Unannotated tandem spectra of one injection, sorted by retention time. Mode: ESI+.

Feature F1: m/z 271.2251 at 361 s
74.949 : 571
78.072 : 628
90.072 : 899
95.086 : 899
101.051 : 628
102.056 : 728
108.087 : 571
111.118 : 928
119.082 : 714
121.099 : 813
123.076 : 657
128.081 : 828
151.121 : 942
161.799 : 956
175.141 : 885
205.255 : 757
215.166 : 628
217.186 : 770
223.195 : 714
224.207 : 913
233.157 : 614
235.205 : 671
246.080 : 828
250.223 : 999
251.194 : 813
252.205 : 899
253.219 : 785
255.162 : 913

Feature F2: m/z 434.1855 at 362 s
121.105 : 114
149.100 : 136
223.138 : 207
237.144 : 122
241.139 : 403
243.164 : 345
257.131 : 140
259.155 : 173
261.168 : 187
262.169 : 132
269.161 : 130
287.185 : 415
297.230 : 231
299.275 : 130
331.211 : 461
355.283 : 383
356.287 : 162
363.249 : 124
377.217 : 130
393.159 : 401
394.161 : 273
395.188 : 134
405.411 : 138
411.172 : 999
411.260 : 160
412.170 : 160
413.319 : 118
428.185 : 132

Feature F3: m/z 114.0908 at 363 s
81.953 : 115
114.091 : 999

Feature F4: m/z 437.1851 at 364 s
110.101 : 155
189.173 : 171
225.155 : 407
227.084 : 157
241.147 : 200
243.158 : 257
244.164 : 181
259.157 : 257
261.174 : 340
269.176 : 233
287.191 : 473
303.182 : 205
305.192 : 219
320.654 : 212
331.212 : 585
332.221 : 264
341.267 : 635
342.256 : 205
357.236 : 428
358.231 : 250
375.244 : 757
376.236 : 166
406.689 : 162
421.219 : 214
422.245 : 212
423.335 : 171
435.242 : 157
437.190 : 999

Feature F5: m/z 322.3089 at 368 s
95.079 : 231
133.087 : 157
159.110 : 168
185.083 : 157
192.091 : 215
209.118 : 188
211.080 : 106
216.135 : 149
227.198 : 153
230.186 : 251
249.243 : 180
259.252 : 172
262.254 : 133
283.271 : 172
291.090 : 153
300.181 : 243
300.216 : 251
303.767 : 43
305.172 : 137
305.217 : 184
322.305 : 999

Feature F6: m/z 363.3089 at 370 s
85.103 : 225
89.058 : 375
90.063 : 265
97.099 : 265
99.115 : 233
100.120 : 245
107.066 : 174
109.100 : 261
113.132 : 261
133.086 : 818
151.093 : 355
165.123 : 233
177.106 : 178
178.116 : 237
193.139 : 253
195.121 : 474
213.223 : 194
227.194 : 174
250.084 : 201
271.115 : 272
275.265 : 178
301.278 : 205
305.179 : 174
339.709 : 245
344.673 : 324
360.424 : 194
361.262 : 229
363.306 : 999

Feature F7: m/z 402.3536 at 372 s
85.023 : 145
105.034 : 201
105.946 : 185
109.102 : 143
151.101 : 148
163.078 : 169
167.140 : 169
174.119 : 153
177.975 : 137
218.982 : 153
219.047 : 209
239.224 : 145
239.883 : 166
270.253 : 169
271.247 : 240
278.932 : 135
282.285 : 143
283.262 : 991
284.259 : 201
303.071 : 180
320.292 : 190
356.307 : 140
365.295 : 166
367.165 : 137
379.692 : 153
383.269 : 159
400.335 : 240
402.359 : 999

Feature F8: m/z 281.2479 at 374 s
81.067 : 474
83.090 : 301
85.100 : 336
95.084 : 642
100.963 : 296
109.106 : 306
111.077 : 326
111.114 : 347
123.115 : 311
125.140 : 382
127.110 : 347
129.086 : 357
133.104 : 357
135.120 : 321
137.135 : 301
139.182 : 387
147.111 : 301
147.133 : 311
169.124 : 530
182.170 : 336
187.131 : 326
193.159 : 734
199.172 : 357
226.189 : 341
245.218 : 387
262.212 : 341
263.238 : 999
264.240 : 729

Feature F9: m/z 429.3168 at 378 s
93.068 : 33
96.049 : 36
96.093 : 34
101.099 : 37
109.100 : 31
161.103 : 37
176.161 : 32
184.071 : 42
201.160 : 31
206.133 : 40
243.849 : 33
261.121 : 44
298.274 : 89
299.265 : 35
308.296 : 34
316.191 : 30
322.350 : 32
326.877 : 37
359.157 : 39
378.667 : 41
381.150 : 33
382.276 : 29
384.235 : 30
387.463 : 31
422.159 : 29
427.263 : 30
427.344 : 38
429.315 : 999

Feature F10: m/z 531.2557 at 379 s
89.058 : 118
97.103 : 34
99.043 : 38
102.070 : 39
133.084 : 165
159.146 : 39
177.110 : 81
178.124 : 38
255.219 : 36
257.248 : 44
258.257 : 56
265.201 : 36
283.175 : 78
301.279 : 46
302.272 : 43
309.168 : 36
363.328 : 45
411.304 : 103
427.302 : 50
451.361 : 688
452.369 : 196
453.355 : 63
469.353 : 41
470.376 : 42
473.157 : 34
527.413 : 41
529.224 : 63
531.256 : 999

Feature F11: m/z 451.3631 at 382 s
89.062 : 939
92.081 : 538
121.062 : 580
127.149 : 444
133.080 : 999
161.132 : 521
177.110 : 495
195.103 : 521
201.104 : 435
209.106 : 461
217.080 : 521
221.741 : 435
227.202 : 521
256.227 : 470
275.203 : 504
328.180 : 529
336.675 : 546
339.109 : 452
345.320 : 521
347.247 : 435
349.235 : 512
359.387 : 461
399.251 : 444
406.280 : 452
424.188 : 452
432.279 : 452
449.308 : 521
451.358 : 623

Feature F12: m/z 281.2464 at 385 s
83.084 : 585
95.085 : 552
97.105 : 544
110.105 : 658
111.119 : 544
112.121 : 560
127.149 : 503
137.128 : 999
150.021 : 495
151.113 : 463
153.161 : 463
163.155 : 479
166.170 : 528
167.137 : 569
175.152 : 479
179.138 : 495
179.179 : 463
183.125 : 617
183.144 : 503
185.146 : 625
197.152 : 487
207.174 : 528
225.189 : 463
239.129 : 690
262.222 : 560
263.239 : 690
264.237 : 512
275.141 : 804

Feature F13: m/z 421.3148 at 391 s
81.072 : 327
89.059 : 412
98.070 : 466
105.071 : 363
125.038 : 315
125.055 : 297
131.070 : 333
155.104 : 388
175.097 : 369
177.106 : 375
209.038 : 654
220.129 : 339
223.124 : 369
227.075 : 363
227.202 : 999
228.200 : 618
231.174 : 363
243.146 : 436
263.228 : 400
280.758 : 303
283.195 : 303
390.270 : 381
390.695 : 406
393.691 : 381
404.328 : 327
411.237 : 345
419.349 : 369
419.396 : 454

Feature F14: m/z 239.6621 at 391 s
111.080 : 295
118.015 : 312
119.916 : 265
140.999 : 239
150.084 : 295
154.107 : 239
157.083 : 290
164.063 : 218
169.112 : 235
173.069 : 320
179.118 : 273
182.083 : 299
187.109 : 278
189.099 : 230
192.072 : 269
195.120 : 218
196.105 : 606
204.121 : 324
206.002 : 235
213.130 : 303
217.133 : 286
218.130 : 760
222.156 : 256
225.143 : 999
226.153 : 256
227.144 : 226

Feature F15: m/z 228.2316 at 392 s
78.932 : 415
87.040 : 576
97.062 : 449
101.023 : 508
137.136 : 415
173.127 : 322
198.127 : 610
205.010 : 356
209.151 : 517
216.074 : 567
228.228 : 999

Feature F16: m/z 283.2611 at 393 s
84.085 : 715
95.085 : 715
97.100 : 580
111.128 : 678
115.077 : 617
127.109 : 801
139.114 : 715
145.107 : 617
153.122 : 641
161.125 : 814
163.143 : 580
165.172 : 666
169.161 : 678
171.133 : 691
181.100 : 617
181.148 : 666
183.104 : 888
186.159 : 950
191.177 : 715
195.178 : 999
247.249 : 765
260.166 : 654
264.234 : 592
265.250 : 765
266.267 : 617
268.136 : 950
272.158 : 851
283.258 : 740

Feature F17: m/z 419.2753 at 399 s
85.104 : 71
131.068 : 70
135.111 : 78
153.161 : 80
177.123 : 81
193.158 : 87
211.164 : 77
233.197 : 77
235.217 : 68
239.155 : 87
247.085 : 101
262.144 : 68
269.188 : 74
284.117 : 78
315.150 : 81
315.197 : 119
315.222 : 130
333.216 : 67
347.285 : 68
371.199 : 68
377.166 : 101
395.168 : 190
395.230 : 118
396.163 : 70
397.184 : 130
413.183 : 109
417.370 : 87
419.274 : 999

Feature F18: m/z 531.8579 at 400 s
89.060 : 335
113.028 : 400
117.089 : 385
133.086 : 999
176.803 : 360
188.105 : 330
211.179 : 335
220.129 : 330
232.124 : 380
239.091 : 380
245.136 : 385
280.205 : 340
287.163 : 380
289.681 : 325
347.263 : 330
356.293 : 350
382.250 : 360
383.257 : 350
403.246 : 553
451.346 : 436
463.736 : 340
491.338 : 355
493.377 : 350
496.348 : 345
497.355 : 345
520.856 : 330
524.342 : 385
529.363 : 542

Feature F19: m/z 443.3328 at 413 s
110.097 : 68
137.126 : 76
149.130 : 63
153.127 : 65
160.125 : 64
167.084 : 72
173.077 : 68
179.065 : 62
198.035 : 89
211.063 : 69
259.042 : 60
263.250 : 66
271.175 : 81
299.260 : 73
315.260 : 66
329.702 : 65
331.220 : 71
336.235 : 64
353.148 : 65
355.277 : 66
373.171 : 83
389.170 : 78
408.388 : 76
419.697 : 88
423.356 : 74
436.760 : 62
441.214 : 69
443.333 : 999

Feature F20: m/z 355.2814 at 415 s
99.064 : 176
119.079 : 182
121.103 : 225
123.115 : 140
147.082 : 182
151.016 : 163
156.110 : 166
179.070 : 172
190.046 : 176
191.169 : 234
201.169 : 169
209.127 : 156
220.184 : 150
243.167 : 205
245.205 : 160
257.154 : 143
278.275 : 218
297.255 : 211
313.293 : 247
329.218 : 156
331.290 : 351
333.234 : 143
333.752 : 257
334.240 : 176
339.226 : 172
353.234 : 436
353.261 : 211
355.282 : 999

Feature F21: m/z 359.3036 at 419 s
81.069 : 721
106.053 : 677
109.104 : 899
110.094 : 533
117.051 : 744
125.095 : 755
129.023 : 621
147.113 : 599
149.128 : 688
161.132 : 577
163.074 : 755
163.146 : 999
177.162 : 577
181.135 : 611
188.884 : 577
225.210 : 566
256.160 : 621
259.202 : 644
264.241 : 566
299.057 : 599
299.276 : 999
313.198 : 566
315.189 : 544
317.239 : 644
329.204 : 644
339.248 : 833
341.295 : 599
359.306 : 555

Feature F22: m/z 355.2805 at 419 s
81.072 : 148
93.068 : 151
95.040 : 159
99.059 : 192
109.102 : 181
111.113 : 154
115.087 : 274
116.094 : 187
117.084 : 151
147.075 : 192
147.111 : 436
160.991 : 285
166.096 : 151
179.168 : 148
217.195 : 148
256.259 : 162
263.237 : 307
296.813 : 154
313.304 : 178
314.022 : 148
331.305 : 387
332.298 : 195
339.311 : 154
349.303 : 159
350.301 : 170
353.261 : 148
353.314 : 263
355.279 : 999

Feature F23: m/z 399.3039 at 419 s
97.991 : 66
99.045 : 74
107.069 : 76
129.048 : 63
159.110 : 66
165.095 : 84
165.129 : 69
211.095 : 74
219.206 : 66
226.222 : 60
235.195 : 67
271.116 : 99
271.696 : 67
280.811 : 77
286.873 : 102
290.104 : 76
299.153 : 65
311.295 : 73
337.278 : 67
340.278 : 69
342.166 : 70
348.200 : 98
370.862 : 65
381.737 : 69
397.170 : 77
397.228 : 93
397.278 : 66
399.305 : 999

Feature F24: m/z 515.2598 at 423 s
90.900 : 35
100.973 : 37
107.077 : 34
163.956 : 33
186.125 : 47
207.105 : 36
213.107 : 34
215.146 : 38
225.120 : 38
240.234 : 35
268.168 : 35
293.163 : 34
312.284 : 32
325.313 : 33
347.246 : 31
349.712 : 32
395.304 : 59
401.288 : 47
411.312 : 32
435.309 : 31
436.365 : 47
436.510 : 33
455.124 : 34
477.348 : 34
495.808 : 38
513.257 : 45
513.352 : 114
515.262 : 999

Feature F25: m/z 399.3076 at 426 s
83.087 : 165
95.083 : 192
101.058 : 150
107.071 : 228
113.054 : 132
144.077 : 153
195.178 : 135
211.213 : 156
212.145 : 135
237.139 : 135
247.192 : 144
249.143 : 171
249.786 : 144
259.246 : 162
311.277 : 183
311.305 : 132
312.295 : 132
313.188 : 165
319.360 : 126
347.678 : 150
351.264 : 129
352.342 : 153
356.195 : 147
366.435 : 171
381.217 : 174
381.296 : 144
385.155 : 183
399.307 : 999

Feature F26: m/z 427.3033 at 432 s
95.083 : 360
96.064 : 344
98.890 : 242
124.121 : 311
157.118 : 242
175.141 : 258
187.096 : 569
213.124 : 269
214.898 : 258
225.228 : 231
226.204 : 344
234.224 : 231
238.125 : 231
293.258 : 285
298.243 : 231
299.280 : 258
299.824 : 263
300.277 : 328
308.309 : 231
311.203 : 231
324.320 : 333
324.353 : 252
386.228 : 333
389.340 : 285
409.272 : 236
425.289 : 999
425.389 : 252
427.300 : 660

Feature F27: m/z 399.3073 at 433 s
103.051 : 153
109.101 : 132
117.071 : 173
133.097 : 170
137.134 : 179
172.132 : 179
175.152 : 203
181.151 : 135
184.071 : 129
204.175 : 123
215.176 : 141
269.117 : 120
271.202 : 144
281.282 : 123
296.307 : 191
297.283 : 129
311.300 : 197
332.147 : 147
346.245 : 153
352.361 : 153
354.326 : 135
357.228 : 156
364.259 : 123
381.365 : 165
397.249 : 285
397.282 : 353
397.342 : 197
399.310 : 999

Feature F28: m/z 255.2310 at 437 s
85.102 : 328
95.086 : 646
97.065 : 304
97.100 : 309
111.074 : 553
111.118 : 333
115.078 : 651
122.104 : 407
123.120 : 313
127.148 : 362
129.093 : 691
139.113 : 348
143.106 : 328
149.135 : 573
153.125 : 539
157.117 : 617
163.150 : 431
167.144 : 490
177.161 : 358
181.161 : 558
185.151 : 720
195.167 : 304
196.890 : 426
214.252 : 323
219.124 : 348
219.210 : 999
224.145 : 450
237.219 : 960

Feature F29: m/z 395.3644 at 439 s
75.989 : 239
85.104 : 286
105.068 : 273
107.070 : 579
109.103 : 266
110.097 : 218
133.105 : 266
145.102 : 351
148.115 : 211
149.026 : 252
159.117 : 375
163.145 : 201
164.142 : 225
171.111 : 194
173.130 : 218
174.135 : 201
177.160 : 218
187.022 : 324
199.141 : 194
241.200 : 358
247.245 : 201
253.210 : 280
269.153 : 194
352.207 : 297
378.315 : 423
393.218 : 201
393.288 : 344
395.368 : 999

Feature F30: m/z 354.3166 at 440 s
75.030 : 223
99.064 : 205
131.090 : 554
138.887 : 216
147.092 : 205
171.112 : 237
183.155 : 223
197.012 : 202
199.028 : 223
214.019 : 233
221.118 : 205
228.119 : 244
290.152 : 244
291.298 : 268
297.049 : 198
303.245 : 202
310.176 : 219
313.195 : 202
313.219 : 230
313.299 : 366
314.300 : 285
326.034 : 202
331.309 : 999
332.300 : 251
335.324 : 247
350.330 : 254
352.330 : 212
354.318 : 661

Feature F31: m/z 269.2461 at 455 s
93.074 : 557
95.085 : 467
97.067 : 614
102.088 : 500
108.093 : 622
111.081 : 483
112.111 : 508
115.072 : 811
121.097 : 508
123.120 : 459
129.091 : 459
137.133 : 450
141.129 : 500
143.104 : 524
149.132 : 778
153.124 : 958
177.170 : 508
181.161 : 508
181.201 : 516
182.171 : 483
209.069 : 516
216.118 : 483
221.103 : 516
233.222 : 991
235.241 : 459
251.232 : 999
253.238 : 491
259.016 : 524

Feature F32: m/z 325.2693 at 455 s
121.031 : 112
137.138 : 158
138.080 : 106
139.107 : 161
150.840 : 68
218.918 : 131
219.097 : 93
219.219 : 180
221.221 : 136
233.230 : 96
235.043 : 38
240.065 : 98
243.887 : 123
247.132 : 139
261.215 : 164
285.074 : 120
286.304 : 169
288.066 : 60
288.096 : 35
289.289 : 120
295.308 : 101
307.266 : 126
310.333 : 177
311.299 : 156
321.352 : 46
322.101 : 41
323.265 : 142
325.267 : 999

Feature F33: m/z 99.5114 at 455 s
97.010 : 999
99.508 : 785

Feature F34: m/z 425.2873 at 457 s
111.115 : 565
113.071 : 375
125.093 : 335
134.105 : 427
144.068 : 335
149.125 : 315
153.001 : 342
157.078 : 329
199.139 : 440
203.196 : 302
239.154 : 309
249.149 : 361
299.270 : 361
315.121 : 315
322.333 : 322
324.328 : 296
341.247 : 302
349.173 : 493
384.201 : 447
392.784 : 434
395.776 : 381
397.807 : 315
407.276 : 486
408.275 : 342
423.194 : 315
423.227 : 348
423.313 : 749
425.289 : 999

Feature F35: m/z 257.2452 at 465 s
83.082 : 141
85.102 : 182
89.062 : 105
93.068 : 81
95.081 : 88
97.064 : 101
97.078 : 92
97.101 : 80
98.918 : 75
101.063 : 90
109.100 : 64
115.077 : 68
115.107 : 80
117.092 : 69
120.957 : 64
121.103 : 73
125.097 : 152
144.822 : 81
153.123 : 113
159.140 : 70
168.136 : 67
175.104 : 96
178.188 : 82
192.918 : 88
201.182 : 89
224.095 : 101
247.142 : 98
257.244 : 999

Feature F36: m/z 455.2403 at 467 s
95.087 : 38
135.116 : 40
149.025 : 31
152.901 : 36
163.109 : 32
171.059 : 31
173.137 : 34
208.133 : 39
214.141 : 34
236.142 : 36
247.170 : 41
283.275 : 32
284.256 : 34
289.939 : 37
291.705 : 47
354.367 : 35
373.204 : 32
375.303 : 49
383.043 : 42
393.320 : 45
413.272 : 35
415.258 : 36
437.371 : 34
439.336 : 33
451.299 : 32
453.315 : 85
453.383 : 36
455.241 : 999

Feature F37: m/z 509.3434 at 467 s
83.084 : 53
89.056 : 50
117.089 : 99
118.090 : 51
133.085 : 82
161.196 : 53
177.104 : 61
183.023 : 52
198.192 : 59
257.254 : 82
263.166 : 56
283.172 : 61
290.128 : 55
299.294 : 55
301.800 : 51
314.272 : 62
369.184 : 64
383.315 : 57
455.311 : 52
463.988 : 57
470.080 : 55
493.404 : 144
494.508 : 60
500.779 : 65
506.428 : 58
507.335 : 123
507.442 : 53
509.344 : 999

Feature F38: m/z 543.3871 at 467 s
121.071 : 104
125.093 : 102
130.078 : 95
140.063 : 120
141.129 : 91
141.159 : 122
157.110 : 136
164.096 : 116
175.139 : 135
191.172 : 98
194.119 : 95
221.100 : 109
222.136 : 111
229.141 : 120
254.157 : 135
266.050 : 96
282.072 : 95
324.274 : 104
327.191 : 93
330.999 : 100
332.190 : 107
377.202 : 98
479.249 : 124
523.469 : 109
539.342 : 115
540.381 : 98
540.413 : 173
543.382 : 999

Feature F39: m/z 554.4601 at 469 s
89.058 : 642
100.118 : 418
113.138 : 406
131.068 : 375
133.084 : 745
134.092 : 448
137.143 : 406
144.077 : 430
146.093 : 533
166.093 : 490
177.106 : 702
210.108 : 418
211.034 : 406
223.060 : 388
239.108 : 394
277.119 : 375
285.014 : 394
300.058 : 363
327.204 : 545
355.057 : 375
356.079 : 388
414.290 : 412
441.379 : 466
531.944 : 454
537.423 : 775
538.450 : 448
551.311 : 509
554.460 : 999

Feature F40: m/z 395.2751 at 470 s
86.098 : 98
97.944 : 79
130.995 : 102
132.101 : 218
133.103 : 98
139.993 : 96
176.980 : 79
211.202 : 102
249.259 : 103
250.963 : 92
251.155 : 96
265.176 : 133
265.263 : 96
267.164 : 92
280.116 : 102
285.232 : 83
296.703 : 90
331.172 : 83
333.267 : 90
350.359 : 81
354.183 : 85
369.203 : 78
372.204 : 76
375.359 : 90
376.049 : 100
379.291 : 103
393.292 : 201
395.274 : 999

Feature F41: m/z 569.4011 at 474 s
117.086 : 108
129.098 : 61
131.052 : 57
133.085 : 66
136.120 : 75
153.122 : 58
172.138 : 62
195.184 : 67
229.066 : 64
247.234 : 169
248.250 : 56
265.249 : 75
266.256 : 86
281.809 : 59
284.278 : 81
331.173 : 59
355.296 : 64
372.277 : 58
421.303 : 61
495.384 : 64
524.401 : 56
538.009 : 67
539.515 : 88
549.518 : 73
566.390 : 75
566.880 : 56
567.492 : 58
569.406 : 999

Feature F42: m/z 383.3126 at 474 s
84.979 : 785
97.061 : 714
101.063 : 799
116.049 : 814
132.019 : 771
132.101 : 842
137.140 : 885
143.108 : 985
150.133 : 785
156.991 : 970
173.986 : 714
187.137 : 899
190.999 : 814
194.116 : 799
201.157 : 956
203.026 : 757
205.025 : 685
214.136 : 728
215.033 : 999
219.165 : 856
227.073 : 728
233.212 : 757
242.090 : 871
244.123 : 785
283.105 : 956
323.312 : 814
324.153 : 828
341.187 : 942

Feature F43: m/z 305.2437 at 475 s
137.008 : 999
149.136 : 951
166.057 : 111
228.194 : 824
237.886 : 571
241.811 : 698
245.965 : 206
259.246 : 650
264.115 : 476

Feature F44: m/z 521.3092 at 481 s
87.042 : 113
89.066 : 130
117.088 : 139
126.102 : 113
157.121 : 139
162.916 : 145
163.101 : 118
165.108 : 128
170.991 : 113
173.158 : 109
191.089 : 107
213.990 : 105
233.078 : 115
243.173 : 122
250.239 : 130
266.144 : 115
284.796 : 151
301.212 : 139
347.284 : 107
420.364 : 113
441.353 : 999
442.370 : 418
443.334 : 124
461.339 : 113
474.027 : 109
481.247 : 187
481.291 : 134
487.328 : 118

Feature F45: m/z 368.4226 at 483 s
111.077 : 145
116.972 : 96
125.126 : 112
130.086 : 90
133.101 : 102
139.154 : 67
155.069 : 145
177.162 : 82
186.810 : 112
199.021 : 96
232.866 : 157
246.099 : 92
252.069 : 88
253.026 : 98
254.715 : 90
287.035 : 98
305.972 : 88
309.102 : 133
320.117 : 65
324.327 : 96
325.334 : 92
337.994 : 129
349.277 : 127
349.321 : 69
353.317 : 90
356.180 : 108
366.195 : 121
368.423 : 999

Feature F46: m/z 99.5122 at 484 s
87.007 : 330
97.010 : 485
99.513 : 999

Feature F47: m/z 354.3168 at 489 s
99.061 : 401
109.104 : 380
111.063 : 260
113.081 : 239
114.083 : 307
115.077 : 317
117.071 : 297
129.075 : 286
135.076 : 271
141.111 : 245
145.106 : 359
163.112 : 578
183.047 : 291
207.157 : 291
241.067 : 234
269.110 : 271
275.246 : 234
291.308 : 354
292.048 : 312
295.277 : 317
296.286 : 338
303.255 : 234
313.292 : 234
314.298 : 312
315.280 : 333
331.303 : 999
332.299 : 338
332.346 : 396

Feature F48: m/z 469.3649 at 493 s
95.086 : 830
97.063 : 714
117.101 : 688
130.014 : 675
163.061 : 662
166.160 : 610
175.152 : 753
188.125 : 766
205.204 : 805
215.141 : 726
217.151 : 610
219.136 : 662
221.156 : 818
225.213 : 726
257.221 : 623
268.263 : 714
318.657 : 921
380.236 : 714
393.372 : 675
407.348 : 610
419.328 : 818
420.798 : 973
421.361 : 726
430.269 : 805
453.345 : 843
466.312 : 726
467.300 : 662
467.556 : 999

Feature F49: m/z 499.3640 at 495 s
101.069 : 221
121.106 : 178
125.055 : 195
129.057 : 191
131.085 : 175
158.967 : 182
166.091 : 221
168.092 : 227
193.120 : 195
195.125 : 211
209.112 : 211
229.150 : 175
234.897 : 182
239.065 : 253
239.099 : 214
243.152 : 221
274.053 : 191
300.985 : 240
315.189 : 178
352.797 : 182
410.294 : 195
427.199 : 178
438.302 : 182
439.206 : 234
496.354 : 289
496.595 : 256
497.371 : 318
499.367 : 999

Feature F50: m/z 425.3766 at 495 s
83.082 : 284
107.098 : 446
112.073 : 289
116.081 : 264
131.091 : 320
133.101 : 259
133.124 : 274
135.114 : 370
141.117 : 269
149.039 : 259
171.106 : 289
175.144 : 279
188.144 : 264
193.001 : 350
200.147 : 299
201.164 : 294
219.086 : 390
231.213 : 304
255.207 : 309
256.262 : 269
325.284 : 401
326.131 : 396
339.179 : 294
382.379 : 289
384.858 : 264
407.370 : 446
408.343 : 259
423.317 : 999

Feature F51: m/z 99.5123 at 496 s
88.003 : 692
97.014 : 999
98.007 : 564

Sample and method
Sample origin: Homo sapiens
Instrument: maXis
Preparation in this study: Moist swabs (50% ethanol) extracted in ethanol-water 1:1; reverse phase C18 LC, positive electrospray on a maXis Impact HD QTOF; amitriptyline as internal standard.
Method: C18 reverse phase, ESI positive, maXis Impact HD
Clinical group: healthy
Material: skin swab, index finger
Extract: ethanol-water (1:1)
Data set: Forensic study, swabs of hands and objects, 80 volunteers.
